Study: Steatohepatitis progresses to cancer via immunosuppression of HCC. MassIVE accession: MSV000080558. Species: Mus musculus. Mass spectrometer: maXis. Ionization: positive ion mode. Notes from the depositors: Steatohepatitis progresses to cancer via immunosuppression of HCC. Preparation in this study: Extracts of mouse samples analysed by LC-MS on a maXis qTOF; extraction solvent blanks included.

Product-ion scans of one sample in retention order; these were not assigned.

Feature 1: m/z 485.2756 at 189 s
86.097 = 622, 120.079 = 314, 127.087 = 236, 130.064 = 265, 143.121 = 285, 156.081 = 294, 186.093 = 261, 199.181 = 343, 227.181 = 492, 239.114 = 241, 249.128 = 241, 315.155 = 265, 372.193 = 999, 372.697 = 348, 373.186 = 314, 407.206 = 261, 482.304 = 265, 483.244 = 410

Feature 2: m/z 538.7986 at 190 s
86.094 = 186, 120.080 = 184, 129.104 = 119, 136.074 = 101, 185.166 = 220, 201.123 = 127, 213.127 = 303, 213.163 = 198, 215.152 = 131, 217.133 = 124, 233.130 = 179, 242.146 = 112, 253.099 = 104, 432.724 = 999, 433.226 = 552, 536.306 = 251, 536.825 = 112, 538.798 = 137

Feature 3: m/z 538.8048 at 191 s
86.095 = 508, 116.072 = 233, 159.094 = 204, 197.135 = 215, 212.150 = 193, 213.124 = 451, 243.136 = 304, 365.192 = 211, 415.215 = 200, 432.726 = 999, 433.227 = 548, 462.258 = 222, 489.292 = 226, 519.257 = 200, 536.258 = 351, 536.737 = 204, 537.189 = 466, 537.282 = 577

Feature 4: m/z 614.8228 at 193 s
86.094 = 727, 110.070 = 418, 120.081 = 380, 166.051 = 445, 173.131 = 576, 195.082 = 299, 200.103 = 342, 215.141 = 652, 234.132 = 331, 237.125 = 288, 513.756 = 472, 514.254 = 407, 531.259 = 288, 556.300 = 331, 570.299 = 999, 595.273 = 310, 605.823 = 407, 611.809 = 396

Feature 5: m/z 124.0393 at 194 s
99.946 = 42, 124.039 = 999

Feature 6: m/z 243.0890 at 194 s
81.070 = 112, 141.956 = 54, 145.075 = 80, 149.989 = 94, 151.056 = 62, 152.009 = 105, 152.040 = 90, 156.977 = 87, 172.091 = 156, 181.134 = 62, 192.054 = 76, 199.065 = 65, 200.078 = 72, 200.980 = 80, 211.091 = 156, 216.078 = 192, 236.149 = 87, 243.092 = 999

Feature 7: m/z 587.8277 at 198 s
86.094 = 283, 87.051 = 113, 104.054 = 142, 120.081 = 139, 140.069 = 101, 185.091 = 142, 187.145 = 340, 188.148 = 180, 213.123 = 129, 215.133 = 129, 242.145 = 117, 293.189 = 113, 337.114 = 109, 502.242 = 139, 585.348 = 140, 586.255 = 123, 586.302 = 168, 587.833 = 999

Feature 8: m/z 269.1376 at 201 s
81.070 = 76, 102.088 = 76, 116.072 = 84, 131.002 = 67, 143.093 = 76, 145.100 = 79, 155.019 = 67, 164.078 = 96, 189.043 = 76, 195.118 = 70, 198.133 = 90, 201.060 = 73, 208.049 = 82, 234.141 = 70, 245.154 = 87, 252.156 = 73, 267.166 = 128, 269.137 = 999

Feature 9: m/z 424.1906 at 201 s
110.067 = 98, 129.102 = 88, 131.094 = 87, 136.077 = 96, 173.096 = 92, 180.066 = 116, 180.104 = 999, 181.103 = 230, 194.089 = 88, 227.168 = 106, 237.130 = 90, 262.120 = 120, 303.171 = 745, 304.187 = 112, 305.178 = 106, 327.131 = 273, 355.879 = 87, 424.185 = 965

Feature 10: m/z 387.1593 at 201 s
86.095 = 61, 116.072 = 52, 120.082 = 47, 124.075 = 43, 126.089 = 44, 132.098 = 38, 180.103 = 999, 221.125 = 45, 245.128 = 42, 246.111 = 48, 255.092 = 38, 303.172 = 100, 305.185 = 164, 306.188 = 65, 317.656 = 39, 320.200 = 39, 385.174 = 78, 385.220 = 165

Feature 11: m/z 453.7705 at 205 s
86.095 = 973, 104.054 = 269, 129.098 = 458, 136.077 = 999, 141.067 = 360, 147.113 = 458, 159.075 = 443, 180.104 = 333, 185.130 = 465, 187.072 = 958, 229.159 = 496, 260.197 = 272, 300.158 = 439, 360.738 = 340, 367.230 = 405, 451.263 = 254, 452.243 = 405, 453.770 = 783

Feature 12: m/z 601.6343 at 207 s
120.081 = 270, 129.068 = 162, 136.074 = 250, 159.095 = 253, 197.136 = 182, 229.155 = 391, 235.122 = 203, 244.131 = 147, 464.267 = 162, 470.264 = 153, 485.291 = 185, 587.968 = 150, 594.627 = 276, 598.306 = 153, 599.297 = 200, 599.334 = 291, 599.802 = 212, 601.626 = 999

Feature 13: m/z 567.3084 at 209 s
86.096 = 595, 110.075 = 158, 120.080 = 999, 129.104 = 148, 147.115 = 145, 164.122 = 148, 173.132 = 180, 184.067 = 155, 227.080 = 150, 233.165 = 168, 367.218 = 215, 390.696 = 197, 447.243 = 195, 534.816 = 205, 559.276 = 148, 565.247 = 136, 565.803 = 150, 567.307 = 696

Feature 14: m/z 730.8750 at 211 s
120.081 = 505, 129.103 = 368, 171.110 = 331, 187.113 = 555, 199.115 = 318, 201.123 = 368, 229.122 = 418, 368.205 = 331, 385.212 = 412, 399.220 = 325, 471.194 = 362, 601.342 = 343, 665.326 = 605, 727.345 = 337, 727.428 = 406, 728.328 = 318, 728.394 = 624, 730.874 = 999

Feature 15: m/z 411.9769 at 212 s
86.096 = 904, 110.070 = 271, 155.085 = 333, 159.105 = 177, 168.091 = 185, 168.136 = 206, 178.061 = 226, 196.134 = 259, 201.125 = 999, 226.120 = 292, 235.145 = 275, 237.099 = 210, 285.168 = 177, 319.202 = 189, 360.731 = 185, 365.203 = 185, 410.208 = 600, 410.255 = 304

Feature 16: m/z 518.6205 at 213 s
86.096 = 841, 91.053 = 235, 143.117 = 312, 155.080 = 305, 159.075 = 220, 167.094 = 559, 171.114 = 220, 185.131 = 359, 195.090 = 374, 215.139 = 243, 226.122 = 255, 272.165 = 289, 308.182 = 255, 326.152 = 228, 439.223 = 316, 466.212 = 305, 472.925 = 999, 473.256 = 397

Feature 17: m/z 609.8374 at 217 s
86.096 = 327, 120.079 = 285, 155.084 = 175, 185.167 = 209, 200.141 = 186, 213.165 = 147, 216.106 = 166, 327.205 = 161, 385.230 = 186, 406.858 = 161, 469.258 = 169, 489.790 = 161, 532.319 = 181, 607.331 = 226, 607.682 = 150, 608.277 = 183, 608.324 = 175, 609.840 = 999

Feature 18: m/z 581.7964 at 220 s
86.096 = 174, 120.080 = 163, 129.101 = 91, 136.076 = 103, 144.118 = 92, 171.120 = 103, 189.093 = 109, 201.129 = 92, 215.140 = 999, 216.144 = 132, 245.131 = 133, 394.711 = 108, 519.787 = 98, 578.312 = 129, 579.298 = 113, 579.350 = 160, 580.268 = 96, 581.793 = 197

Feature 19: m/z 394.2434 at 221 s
84.044 = 703, 86.095 = 671, 102.052 = 338, 110.070 = 999, 126.055 = 312, 173.100 = 254, 185.167 = 344, 199.073 = 481, 217.087 = 291, 223.157 = 248, 227.126 = 280, 251.156 = 259, 322.220 = 428, 346.222 = 317, 351.217 = 529, 375.750 = 360, 376.226 = 407, 388.245 = 624

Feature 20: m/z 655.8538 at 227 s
86.093 = 558, 117.060 = 240, 120.081 = 382, 136.073 = 441, 173.131 = 260, 201.125 = 495, 320.170 = 304, 341.147 = 999, 373.203 = 318, 601.320 = 274, 652.327 = 328, 652.402 = 299, 653.052 = 495, 653.324 = 411, 653.771 = 299, 653.960 = 289, 654.328 = 397, 655.845 = 920

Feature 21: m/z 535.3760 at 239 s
120.080 = 89, 126.025 = 94, 130.049 = 81, 130.087 = 74, 147.114 = 88, 148.009 = 87, 159.117 = 76, 271.116 = 114, 367.173 = 76, 480.281 = 131, 483.363 = 122, 501.366 = 76, 517.367 = 231, 519.370 = 81, 532.341 = 75, 533.208 = 73, 533.306 = 123, 535.374 = 999

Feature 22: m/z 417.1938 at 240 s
136.078 = 121, 161.097 = 97, 166.087 = 95, 175.104 = 97, 199.103 = 100, 221.129 = 108, 251.007 = 95, 255.136 = 108, 270.128 = 111, 295.145 = 100, 299.141 = 580, 301.219 = 169, 302.212 = 92, 317.210 = 330, 319.225 = 999, 320.228 = 171, 399.180 = 282, 415.206 = 97

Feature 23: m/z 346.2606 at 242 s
97.104 = 121, 117.037 = 189, 133.063 = 128, 143.090 = 128, 160.134 = 181, 194.942 = 132, 195.135 = 170, 196.135 = 136, 202.121 = 128, 214.145 = 136, 225.977 = 132, 243.154 = 132, 257.125 = 151, 275.138 = 124, 276.208 = 124, 314.780 = 162, 344.186 = 158, 346.258 = 999

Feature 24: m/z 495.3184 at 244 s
116.069 = 66, 126.017 = 50, 140.069 = 73, 156.139 = 82, 173.140 = 46, 184.077 = 59, 197.130 = 53, 199.148 = 61, 213.125 = 999, 214.128 = 69, 276.097 = 46, 304.158 = 134, 312.194 = 49, 462.266 = 131, 480.279 = 108, 481.283 = 71, 492.296 = 54, 493.251 = 62

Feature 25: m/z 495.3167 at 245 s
86.095 = 96, 136.080 = 129, 213.124 = 999, 214.128 = 191, 249.151 = 110, 261.152 = 117, 283.206 = 113, 304.156 = 110, 337.249 = 177, 355.270 = 113, 371.182 = 145, 399.145 = 103, 453.733 = 113, 462.266 = 103, 463.270 = 94, 480.275 = 360, 493.270 = 193, 495.324 = 154

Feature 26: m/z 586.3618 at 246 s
86.096 = 82, 120.081 = 101, 164.070 = 33, 211.127 = 64, 213.124 = 100, 217.136 = 122, 225.135 = 47, 229.157 = 354, 230.160 = 29, 245.129 = 235, 343.166 = 999, 344.172 = 230, 358.212 = 66, 359.222 = 28, 466.237 = 51, 467.237 = 31, 583.326 = 33, 586.360 = 718

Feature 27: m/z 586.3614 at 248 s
86.095 = 52, 120.081 = 51, 164.071 = 33, 180.103 = 33, 211.125 = 29, 217.133 = 64, 225.139 = 40, 229.158 = 225, 230.159 = 44, 245.129 = 76, 246.132 = 35, 269.119 = 29, 343.167 = 999, 344.172 = 82, 358.212 = 26, 466.236 = 43, 467.240 = 32, 586.362 = 468

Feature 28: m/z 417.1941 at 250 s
157.098 = 168, 159.095 = 239, 192.066 = 159, 219.170 = 159, 245.150 = 190, 301.211 = 234, 317.211 = 380, 319.229 = 999, 320.229 = 195, 335.221 = 239, 353.239 = 190, 399.180 = 469, 400.191 = 172, 401.252 = 164, 412.464 = 203, 415.195 = 186, 415.222 = 168, 415.322 = 234

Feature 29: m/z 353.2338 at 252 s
84.080 = 157, 104.050 = 157, 111.050 = 181, 116.068 = 157, 119.089 = 201, 129.052 = 377, 145.096 = 171, 181.084 = 201, 182.089 = 220, 243.174 = 162, 294.133 = 176, 306.115 = 162, 317.212 = 166, 335.184 = 176, 335.222 = 460, 351.174 = 162, 351.217 = 392, 353.236 = 999

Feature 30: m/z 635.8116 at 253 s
120.084 = 345, 129.104 = 244, 136.075 = 329, 186.087 = 264, 214.123 = 260, 224.116 = 284, 234.098 = 382, 300.156 = 260, 309.136 = 309, 337.205 = 244, 421.695 = 240, 457.223 = 565, 457.718 = 292, 521.739 = 244, 522.228 = 414, 632.301 = 288, 634.287 = 292, 635.818 = 999

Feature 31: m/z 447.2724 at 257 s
133.101 = 65, 151.031 = 65, 167.106 = 69, 221.112 = 71, 227.124 = 71, 229.152 = 89, 273.224 = 93, 347.249 = 78, 353.259 = 121, 371.266 = 67, 372.266 = 80, 399.191 = 67, 402.217 = 71, 411.284 = 126, 432.235 = 76, 432.263 = 65, 435.713 = 72, 447.273 = 999

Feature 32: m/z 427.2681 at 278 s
99.078 = 82, 133.099 = 74, 157.098 = 142, 169.104 = 86, 227.178 = 173, 232.973 = 74, 271.170 = 96, 282.182 = 76, 320.156 = 78, 328.142 = 98, 353.248 = 197, 371.257 = 217, 372.266 = 259, 389.268 = 323, 425.198 = 134, 425.262 = 108, 425.287 = 106, 427.269 = 999

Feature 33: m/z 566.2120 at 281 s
183.050 = 67, 332.132 = 80, 355.256 = 116, 373.269 = 115, 388.156 = 78, 409.212 = 158, 427.221 = 557, 428.203 = 75, 433.229 = 72, 445.232 = 671, 446.227 = 296, 525.185 = 586, 526.181 = 190, 527.191 = 127, 543.192 = 999, 544.198 = 326, 563.359 = 398, 564.348 = 168

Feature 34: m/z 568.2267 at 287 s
393.212 = 253, 394.213 = 91, 411.221 = 432, 412.232 = 151, 429.230 = 336, 430.234 = 74, 447.247 = 187, 465.257 = 65, 491.178 = 49, 495.321 = 39, 509.186 = 111, 527.199 = 743, 528.202 = 214, 529.196 = 88, 545.210 = 999, 546.213 = 158, 547.210 = 74, 566.376 = 75

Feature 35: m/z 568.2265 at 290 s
327.203 = 65, 355.260 = 81, 393.213 = 576, 394.215 = 109, 411.222 = 772, 412.226 = 170, 429.232 = 475, 430.235 = 101, 447.245 = 240, 448.241 = 75, 465.253 = 53, 509.189 = 161, 527.200 = 871, 528.202 = 225, 529.199 = 131, 545.209 = 999, 546.209 = 230, 547.212 = 53

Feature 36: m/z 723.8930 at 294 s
84.043 = 185, 121.089 = 213, 217.135 = 194, 227.102 = 254, 229.155 = 999, 260.199 = 199, 341.220 = 578, 353.243 = 213, 373.274 = 550, 376.224 = 185, 391.214 = 204, 431.278 = 342, 545.104 = 199, 617.363 = 393, 618.417 = 245, 664.853 = 194, 721.332 = 194, 723.892 = 324

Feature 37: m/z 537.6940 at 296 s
110.072 = 381, 120.080 = 507, 129.104 = 276, 157.097 = 153, 169.099 = 291, 235.112 = 999, 236.119 = 264, 240.139 = 226, 263.100 = 419, 319.144 = 181, 366.169 = 286, 393.195 = 178, 403.889 = 244, 411.222 = 168, 483.263 = 198, 512.251 = 186, 533.703 = 196, 535.325 = 156

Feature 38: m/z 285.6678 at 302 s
175.148 = 193, 191.102 = 271, 192.107 = 239, 206.115 = 671, 215.123 = 949, 224.127 = 956, 225.128 = 310, 233.131 = 831, 235.105 = 185, 240.231 = 175, 242.138 = 757, 244.130 = 168, 245.142 = 207, 251.142 = 999, 260.146 = 856, 263.152 = 293, 272.155 = 781, 274.159 = 175

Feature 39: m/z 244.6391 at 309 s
79.055 = 93, 126.051 = 93, 158.085 = 137, 159.116 = 137, 171.108 = 93, 176.085 = 104, 206.113 = 535, 207.116 = 107, 215.121 = 453, 215.812 = 135, 224.001 = 93, 224.126 = 999, 227.136 = 143, 233.132 = 873, 235.112 = 93, 236.144 = 104, 241.195 = 93, 242.138 = 876

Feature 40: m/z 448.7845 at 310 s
161.134 = 273, 337.252 = 225, 353.248 = 300, 355.265 = 943, 356.270 = 387, 373.276 = 668, 391.289 = 331, 399.221 = 236, 409.257 = 368, 411.223 = 379, 428.275 = 291, 429.230 = 498, 430.235 = 395, 437.280 = 525, 437.781 = 350, 438.282 = 230, 445.228 = 273, 447.238 = 999

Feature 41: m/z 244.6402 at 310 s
137.061 = 120, 169.072 = 124, 171.110 = 131, 179.194 = 131, 181.106 = 200, 200.113 = 258, 210.127 = 193, 214.110 = 254, 215.122 = 588, 223.116 = 203, 224.127 = 719, 224.804 = 138, 232.122 = 472, 233.132 = 999, 236.195 = 127, 239.108 = 142, 241.129 = 821, 242.136 = 774

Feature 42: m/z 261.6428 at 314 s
117.069 = 67, 144.061 = 52, 145.099 = 65, 164.037 = 51, 173.142 = 51, 190.089 = 59, 198.116 = 49, 207.034 = 54, 214.112 = 223, 214.153 = 54, 222.096 = 58, 223.120 = 711, 230.227 = 59, 232.125 = 739, 237.075 = 62, 241.129 = 999, 250.136 = 530, 259.142 = 122

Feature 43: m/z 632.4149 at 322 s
147.080 = 153, 175.116 = 160, 187.159 = 237, 355.265 = 887, 411.230 = 310, 417.245 = 209, 429.232 = 237, 430.235 = 146, 447.244 = 567, 448.243 = 177, 463.240 = 181, 465.249 = 146, 538.255 = 856, 539.252 = 324, 605.416 = 150, 623.420 = 174, 630.376 = 226, 632.411 = 999

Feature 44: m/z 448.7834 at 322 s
81.066 = 275, 182.113 = 167, 337.246 = 187, 355.278 = 179, 373.280 = 279, 411.220 = 247, 411.292 = 199, 412.224 = 334, 414.306 = 406, 415.741 = 163, 427.265 = 187, 428.182 = 187, 428.272 = 322, 429.236 = 740, 437.278 = 283, 446.276 = 907, 446.776 = 207, 447.239 = 999

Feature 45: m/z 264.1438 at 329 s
85.064 = 129, 167.039 = 92, 185.055 = 184, 188.086 = 86, 197.114 = 100, 203.064 = 103, 204.783 = 98, 210.128 = 103, 223.116 = 393, 224.128 = 178, 230.876 = 118, 236.929 = 100, 241.130 = 999, 242.137 = 169, 244.111 = 92, 253.129 = 89, 253.923 = 135, 262.132 = 123

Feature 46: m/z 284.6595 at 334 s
166.081 = 206, 187.076 = 158, 209.049 = 182, 214.108 = 230, 215.123 = 267, 223.121 = 999, 225.133 = 162, 232.125 = 667, 233.124 = 239, 241.123 = 295, 244.133 = 194, 250.137 = 178, 253.142 = 162, 257.154 = 150, 262.147 = 955, 264.236 = 142, 271.145 = 162, 273.155 = 218

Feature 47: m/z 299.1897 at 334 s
81.069 = 95, 87.041 = 143, 122.101 = 129, 132.090 = 103, 138.060 = 110, 147.041 = 92, 156.072 = 198, 161.103 = 118, 163.155 = 118, 185.159 = 110, 232.122 = 92, 247.123 = 187, 250.143 = 125, 266.251 = 169, 279.233 = 107, 281.160 = 107, 283.177 = 162, 299.192 = 999

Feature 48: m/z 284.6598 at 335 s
173.092 = 153, 180.083 = 203, 185.048 = 153, 195.108 = 160, 205.108 = 210, 214.116 = 267, 223.117 = 999, 224.127 = 295, 225.135 = 160, 232.123 = 697, 233.129 = 256, 241.131 = 270, 247.138 = 156, 253.135 = 245, 254.152 = 210, 262.143 = 697, 273.146 = 359, 281.183 = 153

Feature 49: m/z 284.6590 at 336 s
83.089 = 159, 97.105 = 155, 199.102 = 180, 214.120 = 251, 217.121 = 167, 223.121 = 853, 226.108 = 146, 232.122 = 999, 233.130 = 163, 236.177 = 176, 237.101 = 176, 241.129 = 477, 244.137 = 201, 247.053 = 167, 253.120 = 230, 259.143 = 201, 262.141 = 280, 273.158 = 192

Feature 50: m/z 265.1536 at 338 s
128.063 = 129, 131.085 = 188, 135.115 = 148, 139.060 = 162, 161.134 = 142, 174.100 = 195, 206.112 = 257, 213.163 = 148, 215.119 = 478, 223.129 = 181, 224.127 = 999, 231.093 = 178, 232.127 = 781, 233.132 = 389, 241.128 = 419, 242.135 = 603, 254.148 = 488, 263.152 = 310

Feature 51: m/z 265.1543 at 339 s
143.085 = 68, 170.081 = 123, 176.080 = 125, 197.103 = 83, 206.114 = 297, 215.122 = 217, 224.128 = 999, 232.126 = 170, 233.132 = 644, 234.128 = 85, 236.154 = 76, 241.129 = 106, 242.139 = 698, 245.141 = 68, 251.148 = 75, 254.144 = 347, 254.204 = 79, 263.150 = 94

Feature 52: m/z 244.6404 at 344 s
81.070 = 74, 91.049 = 38, 105.068 = 46, 145.105 = 41, 152.070 = 51, 170.084 = 80, 175.081 = 38, 176.079 = 82, 179.085 = 40, 183.095 = 58, 196.092 = 104, 203.063 = 40, 206.111 = 117, 215.123 = 221, 224.127 = 841, 233.133 = 999, 235.127 = 65, 242.135 = 881

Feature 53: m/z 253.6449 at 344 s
82.071 = 119, 129.070 = 305, 139.055 = 140, 169.070 = 119, 191.071 = 119, 209.067 = 114, 209.079 = 135, 214.101 = 233, 218.111 = 135, 224.132 = 161, 231.168 = 161, 232.120 = 110, 233.136 = 322, 235.118 = 267, 236.019 = 140, 242.137 = 999, 245.144 = 114, 246.121 = 220

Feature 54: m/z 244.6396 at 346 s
137.988 = 65, 161.075 = 72, 170.078 = 72, 174.000 = 77, 185.088 = 72, 190.095 = 86, 191.205 = 90, 196.093 = 115, 202.118 = 68, 206.117 = 68, 215.122 = 65, 224.128 = 478, 233.023 = 72, 233.132 = 828, 234.142 = 196, 235.125 = 88, 242.138 = 999, 243.137 = 126

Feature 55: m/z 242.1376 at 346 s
85.040 = 107, 95.076 = 84, 109.106 = 126, 115.054 = 130, 136.951 = 119, 146.974 = 96, 152.051 = 77, 159.119 = 100, 170.078 = 130, 195.073 = 103, 197.127 = 77, 212.097 = 119, 224.123 = 172, 225.044 = 103, 227.138 = 80, 231.088 = 84, 233.131 = 670, 242.138 = 999

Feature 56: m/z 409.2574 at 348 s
109.101 = 127, 130.074 = 84, 187.152 = 107, 203.181 = 97, 251.096 = 80, 255.212 = 74, 267.861 = 80, 353.251 = 78, 355.218 = 86, 355.268 = 422, 356.272 = 186, 364.214 = 108, 371.269 = 89, 373.267 = 181, 375.291 = 84, 406.904 = 86, 407.272 = 82, 409.258 = 999

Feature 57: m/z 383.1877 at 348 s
105.068 = 84, 137.096 = 124, 149.064 = 76, 215.101 = 79, 225.109 = 124, 253.197 = 145, 265.184 = 84, 269.147 = 87, 271.170 = 89, 301.217 = 999, 302.198 = 92, 302.221 = 192, 303.230 = 97, 304.731 = 82, 319.221 = 158, 357.231 = 84, 367.263 = 89, 381.265 = 110

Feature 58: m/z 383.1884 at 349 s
131.088 = 186, 157.104 = 198, 172.118 = 122, 191.159 = 160, 201.129 = 122, 211.146 = 118, 259.153 = 137, 301.187 = 235, 301.217 = 999, 311.184 = 273, 318.144 = 125, 319.229 = 205, 329.725 = 140, 357.655 = 186, 363.256 = 171, 367.207 = 152, 367.265 = 175, 372.742 = 220

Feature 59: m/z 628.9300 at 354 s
159.102 = 99, 159.119 = 92, 195.148 = 101, 275.199 = 109, 281.163 = 94, 357.280 = 999, 358.280 = 118, 380.202 = 89, 395.227 = 181, 413.237 = 162, 425.772 = 109, 431.247 = 278, 449.257 = 355, 450.269 = 109, 467.266 = 89, 588.393 = 94, 623.174 = 104, 626.305 = 87

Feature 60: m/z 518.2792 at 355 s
124.039 = 194, 125.033 = 111, 373.293 = 106, 395.228 = 189, 396.228 = 128, 413.236 = 214, 431.249 = 504, 432.256 = 278, 433.245 = 83, 449.260 = 999, 450.260 = 101, 467.270 = 547, 468.274 = 178, 477.255 = 295, 495.262 = 504, 496.274 = 212, 515.368 = 80, 518.279 = 128

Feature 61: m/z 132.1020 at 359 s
86.095 = 777, 112.031 = 75, 113.961 = 59, 132.104 = 999

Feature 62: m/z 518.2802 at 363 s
395.226 = 127, 411.222 = 230, 413.237 = 264, 414.231 = 94, 431.248 = 362, 432.247 = 103, 447.238 = 152, 449.259 = 465, 450.260 = 235, 465.251 = 232, 467.275 = 344, 468.268 = 114, 469.291 = 152, 475.236 = 107, 494.253 = 125, 495.266 = 999, 496.262 = 228, 501.244 = 170

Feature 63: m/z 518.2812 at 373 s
132.102 = 65, 249.191 = 60, 303.126 = 73, 373.283 = 87, 395.227 = 340, 413.236 = 684, 414.238 = 126, 431.248 = 499, 432.255 = 116, 447.251 = 127, 449.258 = 373, 450.262 = 207, 467.271 = 357, 468.285 = 78, 477.250 = 107, 495.265 = 999, 496.268 = 92, 497.261 = 67

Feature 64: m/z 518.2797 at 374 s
395.229 = 132, 396.234 = 81, 413.239 = 491, 414.234 = 110, 429.235 = 37, 431.248 = 442, 432.252 = 113, 447.248 = 52, 449.261 = 380, 450.257 = 97, 467.268 = 329, 468.270 = 90, 477.246 = 33, 493.236 = 38, 495.263 = 999, 496.269 = 186, 497.265 = 71, 513.268 = 32

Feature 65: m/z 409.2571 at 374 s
135.120 = 44, 147.120 = 54, 151.118 = 67, 161.136 = 52, 190.169 = 52, 271.230 = 81, 340.271 = 43, 357.280 = 196, 358.285 = 57, 373.279 = 87, 375.292 = 156, 376.299 = 76, 391.274 = 49, 392.296 = 45, 402.252 = 53, 403.275 = 75, 407.231 = 80, 409.259 = 999

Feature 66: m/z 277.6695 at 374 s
95.085 = 173, 119.090 = 162, 161.080 = 187, 164.083 = 265, 170.077 = 230, 175.091 = 141, 188.097 = 148, 198.122 = 258, 216.127 = 244, 225.135 = 999, 234.133 = 205, 237.144 = 508, 248.144 = 152, 255.146 = 138, 266.157 = 194, 267.134 = 194, 267.172 = 145, 275.129 = 152

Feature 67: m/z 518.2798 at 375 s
125.033 = 61, 355.203 = 58, 395.227 = 277, 396.233 = 130, 413.238 = 505, 414.235 = 185, 431.247 = 636, 432.251 = 152, 449.258 = 545, 450.266 = 171, 467.273 = 528, 468.272 = 106, 477.255 = 123, 495.260 = 999, 496.255 = 135, 497.267 = 73, 513.271 = 67, 515.372 = 59

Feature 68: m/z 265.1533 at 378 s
98.973 = 198, 135.119 = 374, 139.075 = 259, 148.129 = 252, 189.068 = 252, 196.099 = 259, 197.068 = 214, 213.810 = 290, 215.097 = 252, 223.041 = 214, 225.798 = 397, 227.181 = 229, 229.054 = 458, 232.116 = 214, 242.137 = 275, 244.120 = 999, 247.164 = 343, 254.140 = 450

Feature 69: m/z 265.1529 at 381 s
96.086 = 565, 119.085 = 565, 166.979 = 565, 168.062 = 773, 171.070 = 565, 172.960 = 698, 175.025 = 565, 194.107 = 603, 207.108 = 811, 214.103 = 999, 232.129 = 829, 233.135 = 679, 234.136 = 584, 236.078 = 754, 245.104 = 622, 245.146 = 679, 247.184 = 641, 263.234 = 547

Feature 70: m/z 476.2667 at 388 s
113.005 = 127, 115.092 = 156, 119.038 = 127, 119.085 = 654, 135.083 = 374, 135.117 = 163, 186.066 = 133, 227.180 = 225, 257.156 = 156, 355.258 = 137, 415.212 = 999, 416.219 = 218, 434.690 = 156, 441.341 = 182, 447.239 = 130, 465.254 = 169, 474.254 = 192, 476.269 = 456

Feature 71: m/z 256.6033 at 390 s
135.076 = 147, 137.096 = 143, 154.952 = 143, 170.076 = 139, 177.082 = 139, 183.084 = 143, 188.007 = 197, 203.103 = 147, 206.118 = 221, 209.029 = 172, 213.093 = 172, 214.105 = 143, 224.127 = 766, 233.131 = 999, 239.152 = 201, 245.093 = 209, 248.148 = 143, 254.101 = 319

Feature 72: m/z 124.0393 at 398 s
80.048 = 121, 124.039 = 999

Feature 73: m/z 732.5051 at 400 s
86.095 = 25, 184.072 = 24, 270.281 = 29, 282.282 = 76, 283.284 = 35, 300.291 = 92, 318.247 = 26, 318.303 = 999, 319.303 = 209, 340.285 = 215, 341.287 = 43, 732.499 = 59

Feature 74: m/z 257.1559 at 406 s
81.070 = 120, 83.086 = 112, 107.084 = 187, 121.100 = 124, 164.077 = 143, 170.080 = 179, 197.102 = 185, 207.129 = 212, 216.131 = 404, 225.135 = 949, 226.134 = 141, 234.141 = 999, 237.141 = 309, 243.143 = 200, 246.150 = 909, 247.104 = 128, 251.102 = 116, 255.155 = 133
